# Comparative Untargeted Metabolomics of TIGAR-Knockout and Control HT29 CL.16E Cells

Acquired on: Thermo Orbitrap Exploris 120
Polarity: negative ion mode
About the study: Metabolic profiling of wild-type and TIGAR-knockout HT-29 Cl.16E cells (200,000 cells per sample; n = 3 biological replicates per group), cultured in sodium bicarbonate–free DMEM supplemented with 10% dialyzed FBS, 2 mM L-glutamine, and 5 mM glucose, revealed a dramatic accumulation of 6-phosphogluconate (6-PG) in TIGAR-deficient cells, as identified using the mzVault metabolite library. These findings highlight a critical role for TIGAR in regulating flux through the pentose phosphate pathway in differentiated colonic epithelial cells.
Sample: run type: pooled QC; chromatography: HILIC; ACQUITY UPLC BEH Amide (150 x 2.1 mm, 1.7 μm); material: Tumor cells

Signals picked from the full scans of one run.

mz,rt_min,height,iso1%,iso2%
585.2169,0.54,1.1e5,23,19
569.2438,0.54,2.8e5,28,-
448.1832,0.54,2.3e5,53,-
475.0448,0.56,4.0e5,22,-
519.1492,0.56,1.4e5,-,-
506.0145,0.57,4.8e5,-,-
449.1350,0.57,1.6e5,-,-
692.1227,0.57,7.3e5,43,-
677.4341,0.57,4.6e5,-,-
664.0650,0.57,2.5e5,-,-
761.4188,0.58,7.2e5,-,-
573.2375,0.58,5.5e5,46,-
518.2680,0.58,4.9e5,-,-
537.2626,0.58,4.0e5,-,-
493.3714,0.58,3.2e5,-,-
565.2589,0.58,2.3e5,-,-
491.2574,0.58,2.1e5,-,-
953.5728,0.58,7.0e5,-,-
395.2621,0.58,6.1e5,-,-
753.4408,0.58,6.0e5,-,-
521.2666,0.58,4.7e5,-,-
538.2683,0.58,3.0e5,-,-
755.4348,0.58,2.9e5,-,-
409.2617,0.58,2.7e5,-,-
585.3977,0.58,2.7e5,-,-
409.2777,0.58,2.6e5,-,-
931.6151,0.59,7.2e5,-,-
439.1884,0.59,6.8e5,-,-
423.2779,0.59,6.6e5,-,-
482.2827,0.59,6.6e5,-,-
581.3166,0.59,6.3e5,-,-
945.5951,0.59,6.1e5,-,-
430.0234,0.59,6.1e5,-,-
627.3366,0.59,5.8e5,-,-
409.2260,0.59,5.6e5,-,-
439.2729,0.59,5.6e5,-,-
821.4554,0.59,4.7e5,-,-
507.2510,0.59,4.2e5,-,-
471.2666,0.59,4.1e5,-,-
576.2942,0.59,4.0e5,-,-
761.3520,0.59,3.9e5,-,-
437.2567,0.59,2.9e5,-,-
423.1935,0.59,2.9e5,-,-
577.3236,0.60,6.2e5,-,-
505.2725,0.60,3.6e5,-,-
411.2415,0.60,3.6e5,-,-
791.4560,0.60,3.2e5,-,-
425.1092,0.60,2.8e5,-,-
807.4372,0.60,2.4e5,-,-
687.3720,0.60,6.2e5,39,-
431.2255,0.60,5.6e5,-,-
679.4068,0.60,5.1e5,-,-
424.1782,0.60,4.6e5,-,-
529.3047,0.60,4.6e5,-,-
426.2603,0.60,4.4e5,-,-
679.3701,0.60,3.7e5,-,-
687.3366,0.60,3.5e5,-,-
641.3521,0.60,3.3e5,-,-
629.2951,0.60,2.9e5,-,-
609.3284,0.61,7.2e5,-,-
637.3241,0.61,6.5e5,-,-
652.3429,0.61,6.4e5,-,-
631.3114,0.61,4.2e5,-,-
501.3129,0.61,3.6e5,-,-
465.0002,0.61,3.4e5,-,-
397.0248,0.61,3.3e5,-,-
595.2772,0.61,2.6e5,-,-
609.2970,0.61,2.1e5,-,-
495.2778,0.61,2.1e5,-,-
567.2450,0.61,2.8e5,28,-
689.1196,0.61,2.0e5,-,-
676.3184,0.61,1.5e5,-,-
823.3584,0.62,5.8e5,72,-
809.3433,0.62,5.1e5,48,-
763.3222,0.62,3.0e5,-,-
837.3741,0.62,2.4e5,-,-
541.0822,0.62,2.4e5,-,-
689.3315,0.62,2.3e5,-,-
553.2290,0.62,2.3e5,24,-
661.1306,0.62,1.7e5,-,-
472.3461,0.62,1.4e5,-,-
480.9746,0.62,1.3e5,-,-
462.3251,0.62,1.3e5,-,-
502.2569,0.63,4.5e5,-,-
522.2260,0.63,4.4e5,-,-
524.2420,0.63,4.1e5,-,-
548.2412,0.63,3.4e5,-,-
535.1231,0.63,3.3e5,37,21
525.1976,0.63,2.6e5,-,-
446.3304,0.63,2.2e5,-,-
620.0613,0.63,1.5e5,-,-
390.2676,0.63,4.3e5,-,-
397.0384,0.63,2.2e5,-,-
469.1356,0.63,2.0e5,-,-
418.2991,0.63,1.7e5,-,-
474.3612,0.63,1.1e5,-,-
843.5172,0.64,5.7e5,55,-
841.5003,0.64,5.0e5,39,-
434.2362,0.64,2.2e5,36,-
426.1349,0.64,1.6e5,-,-
